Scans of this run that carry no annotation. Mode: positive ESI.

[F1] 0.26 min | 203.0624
84.086;14 120.959;16 138.969;44 142.092;18 156.979;70 165.986;13 174.989;100 175.991;13 176.985;14 198.005;15

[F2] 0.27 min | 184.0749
104.112;100 119.053;6 120.957;8 138.969;20 148.964;7 156.980;35 158.978;11 174.989;47 175.991;11 176.984;8

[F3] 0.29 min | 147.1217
84.050;57 84.086;100 84.965;3 85.092;8 87.049;15 100.117;22 102.096;7 130.090;7 133.037;4 138.970;4

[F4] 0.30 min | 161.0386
85.018;39 86.997;19 101.065;22 103.029;65 115.028;47 121.039;51 133.039;100 138.968;20 151.049;39 156.980;25

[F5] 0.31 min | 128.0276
68.990;8 84.086;10 84.965;100 86.999;25 88.957;5 88.995;7 96.992;8 102.975;15 105.007;22 123.019;15

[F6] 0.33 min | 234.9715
84.965;80 98.980;100 116.991;49 135.001;34 144.987;38 158.932;60 162.997;73 176.943;48 190.992;34 218.987;40

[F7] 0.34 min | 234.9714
84.965;72 98.981;100 102.975;27 116.990;44 144.988;27 158.932;56 162.999;58 176.942;30 190.991;34 218.987;34

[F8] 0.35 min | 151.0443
68.988;27 82.020;14 86.998;83 96.994;17 100.030;16 105.008;100 110.013;15 123.018;41 128.024;47 146.034;22

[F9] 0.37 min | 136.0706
91.060;4 92.030;18 93.049;11 94.045;5 109.055;6 110.039;14 118.925;7 119.040;100 120.042;9 121.045;7

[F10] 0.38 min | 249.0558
101.013;28 119.024;53 129.008;69 131.023;29 137.033;21 143.023;48 147.018;100 156.980;27 161.033;49 174.991;24

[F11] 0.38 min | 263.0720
98.981;58 101.013;44 119.023;46 122.076;75 129.008;65 147.018;100 155.023;49 173.034;81 190.994;89 218.987;53

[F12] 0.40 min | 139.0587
93.050;100 95.065;12 110.039;18 118.924;11 119.039;27 120.042;12 121.044;52 136.934;11 137.049;28 139.055;16

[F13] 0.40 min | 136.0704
92.030;29 93.048;8 94.044;12 107.053;7 109.057;7 110.040;23 118.926;5 119.040;100 120.043;6 121.044;6

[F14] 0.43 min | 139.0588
93.050;100 94.055;8 95.065;9 110.040;13 119.040;14 120.039;7 121.044;59 122.046;6 136.936;6 137.050;25

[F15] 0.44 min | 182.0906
91.060;100 95.054;40 107.054;21 119.054;56 123.049;51 131.024;9 136.080;77 138.969;9 147.049;10 174.990;17

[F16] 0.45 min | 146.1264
84.051;15 84.086;35 84.965;10 85.094;41 86.099;5 88.044;3 100.117;100 101.120;7

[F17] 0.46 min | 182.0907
91.060;100 95.054;67 105.049;13 107.054;24 109.070;12 119.054;69 123.049;53 131.024;12 136.080;93 147.050;11

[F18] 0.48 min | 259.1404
84.086;100 114.060;10 130.054;8 142.054;16 144.054;10 162.065;25 168.106;19 170.085;24 195.116;76 213.127;58

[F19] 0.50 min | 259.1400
84.086;100 114.059;12 122.100;8 142.053;7 144.055;7 162.065;13 168.106;20 170.086;19 195.117;47 213.127;39

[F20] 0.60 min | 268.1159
84.088;5 110.075;10 122.075;5 130.091;6 136.066;100 137.112;25 152.059;14 221.168;20 222.174;5 266.190;9

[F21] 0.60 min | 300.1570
84.087;7 110.075;10 116.075;9 121.070;100 129.107;8 137.073;7 150.096;26 151.096;8 198.988;10 282.135;19

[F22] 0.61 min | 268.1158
84.086;4 110.077;11 136.066;100 137.052;5 137.067;5 137.111;18 152.062;6 221.169;20 222.173;4 266.186;9

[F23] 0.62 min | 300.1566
116.075;6 121.069;100 150.065;4 150.095;25 152.074;5 156.077;5 166.078;6 180.981;4 198.989;4 282.140;14

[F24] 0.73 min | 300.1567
121.069;100 122.072;8 129.109;3 150.057;3 150.095;43 152.063;2 164.080;2 198.988;2 264.125;2 282.138;13

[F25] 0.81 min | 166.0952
79.061;4 84.965;12 91.059;6 93.076;8 95.053;6 103.059;55 104.059;4 105.049;13 120.085;100 121.089;8

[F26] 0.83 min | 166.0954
79.060;4 84.965;5 91.059;8 93.075;7 95.055;4 103.059;71 104.062;5 105.050;16 120.085;100 121.089;5

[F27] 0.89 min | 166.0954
77.044;4 79.060;6 91.059;8 93.075;6 95.054;5 103.059;69 104.062;5 105.050;12 120.085;100 121.088;7

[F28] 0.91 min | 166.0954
77.044;4 79.060;5 91.059;8 93.075;8 95.054;5 103.059;80 104.062;4 105.050;13 120.085;100 121.088;6

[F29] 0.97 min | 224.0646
105.073;4 107.055;4 116.054;14 132.086;6 134.063;29 144.052;14 162.059;100 163.058;7 164.039;8 172.958;4

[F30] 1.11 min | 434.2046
127.091;79 169.101;100 183.113;41 201.072;71 267.183;38 306.133;35 323.159;45 389.170;39 392.180;82 417.172;35

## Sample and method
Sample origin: Mus musculus
MS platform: impact
Study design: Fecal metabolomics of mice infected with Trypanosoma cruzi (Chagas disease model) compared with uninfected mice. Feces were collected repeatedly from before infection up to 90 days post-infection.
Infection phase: post
Latitude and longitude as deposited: 32.84 N, 117.26 W
Method: LC-MS C18 positive ESI, maXis Impact
Material: feces
Health: Chagas disease (infected)
Treatment: Trypanosoma cruzi infection (CL+Luc)
Extract: 50% methanol
Time: day 90 post-infection
Repository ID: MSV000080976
